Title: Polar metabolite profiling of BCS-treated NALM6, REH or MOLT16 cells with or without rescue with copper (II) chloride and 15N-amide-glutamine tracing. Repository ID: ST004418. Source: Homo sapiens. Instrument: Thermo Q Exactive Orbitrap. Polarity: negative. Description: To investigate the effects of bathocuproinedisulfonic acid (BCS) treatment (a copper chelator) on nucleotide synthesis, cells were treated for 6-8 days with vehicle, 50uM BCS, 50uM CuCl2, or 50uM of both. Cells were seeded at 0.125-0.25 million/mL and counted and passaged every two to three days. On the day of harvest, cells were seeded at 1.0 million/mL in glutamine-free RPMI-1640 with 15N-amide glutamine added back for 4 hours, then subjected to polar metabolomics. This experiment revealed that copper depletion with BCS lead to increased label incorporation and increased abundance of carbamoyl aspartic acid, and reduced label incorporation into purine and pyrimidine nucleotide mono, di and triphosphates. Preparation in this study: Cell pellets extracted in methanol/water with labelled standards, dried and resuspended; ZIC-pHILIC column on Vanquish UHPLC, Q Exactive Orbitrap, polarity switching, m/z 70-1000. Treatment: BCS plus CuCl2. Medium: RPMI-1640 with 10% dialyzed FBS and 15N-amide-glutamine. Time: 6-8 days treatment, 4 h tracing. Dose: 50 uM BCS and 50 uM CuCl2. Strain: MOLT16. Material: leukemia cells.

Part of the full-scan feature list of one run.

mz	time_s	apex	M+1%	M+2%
277.010	145	1.5e5	-	-
177.032	145	1.4e5	-	-
458.069	146	1.5e5	40	-
125.989	146	1.7e6	-	-
141.984	146	1.3e6	-	-
236.003	146	1.2e6	11	-
126.997	146	1.1e6	-	-
277.029	146	6.2e5	14	-
334.051	146	5.8e5	11	-
143.981	146	5.4e5	-	-
127.987	146	4.8e5	-	-
197.013	146	4.7e5	-	-
703.997	146	4.4e5	-	-
128.994	146	4.2e5	-	-
279.993	146	4.1e5	-	-
206.005	146	2.3e5	-	-
183.104	146	1.8e5	-	-
623.981	146	1.5e5	-	-
518.052	147	7.0e5	24	-
276.012	147	4.1e5	39	-
133.042	148	2.2e6	-	-
136.055	148	1.9e6	-	-
107.063	148	1.2e6	14	-
132.058	148	7.5e5	-	-
117.048	148	6.4e5	-	-
95.025	148	5.5e5	-	-
497.094	148	5.2e5	23	6
167.048	148	5.2e5	-	-
105.047	148	4.9e5	-	-
148.053	148	4.8e5	-	-
122.026	148	4.8e5	-	-
253.047	148	4.2e5	-	-
153.024	148	3.9e5	-	-
134.038	148	3.8e5	-	-
119.027	148	3.8e5	-	-
171.069	148	3.7e5	-	-
139.053	148	3.5e5	-	-
112.042	148	3.2e5	-	-
82.041	148	2.9e5	-	-
150.045	148	2.9e5	-	-
491.107	148	2.9e5	-	-
150.069	148	2.8e5	-	-
159.069	148	2.8e5	-	-
515.982	148	2.6e5	11	-
584.110	148	2.6e5	-	-
118.043	148	2.5e5	-	-
122.038	148	2.5e5	-	-
82.030	148	2.3e5	-	-
229.024	148	2.3e5	-	-
93.046	148	2.2e5	-	-
107.026	148	2.1e5	-	-
193.026	148	1.9e5	-	-
111.022	148	1.9e5	-	-
173.120	148	1.8e5	-	-
561.149	148	1.7e5	36	-
110.993	148	1.5e5	-	-
112.989	148	1.4e5	-	-
185.084	148	1.4e5	-	-
134.050	149	4.6e5	-	-
94.030	149	2.6e5	-	-
106.018	149	2.5e5	-	-
123.022	149	2.4e5	-	-
157.088	149	2.3e5	-	-
97.041	149	2.1e5	-	-
96.009	149	1.6e5	-	-
201.983	151	1.6e5	-	-
105.020	151	1.4e5	-	-
135.064	152	9.2e5	-	-
163.064	152	4.3e5	-	-
257.982	152	2.6e5	-	-
819.560	152	1.4e5	-	-
381.982	153	1.3e6	-	-
795.560	154	1.4e5	-	-
147.058	155	6.1e5	-	-
182.988	155	4.7e5	-	-
382.985	155	1.5e5	-	-
257.982	156	2.6e5	-	-
97.041	156	1.9e5	-	-
149.001	156	1.9e5	-	-
113.037	156	1.5e5	-	-
461.042	158	2.1e6	22	-
277.083	158	2.2e5	-	-
261.032	158	1.6e5	-	-
210.024	158	1.5e5	-	-
347.019	158	1.5e5	-	-
192.068	159	2.8e5	-	-
779.566	159	1.6e5	-	-
768.551	159	1.6e5	-	-
419.004	159	1.5e5	11	-
774.545	159	1.4e5	-	-
151.041	159	1.4e5	-	-
398.970	159	1.4e5	-	-
591.159	159	1.4e5	37	-
577.123	161	2.1e5	40	-
541.052	161	1.4e5	-	-
259.017	162	1.7e5	-	-
260.029	162	2.1e6	29	-
364.062	162	1.5e6	17	2
519.070	162	1.5e6	30	10
126.013	162	7.4e5	-	-
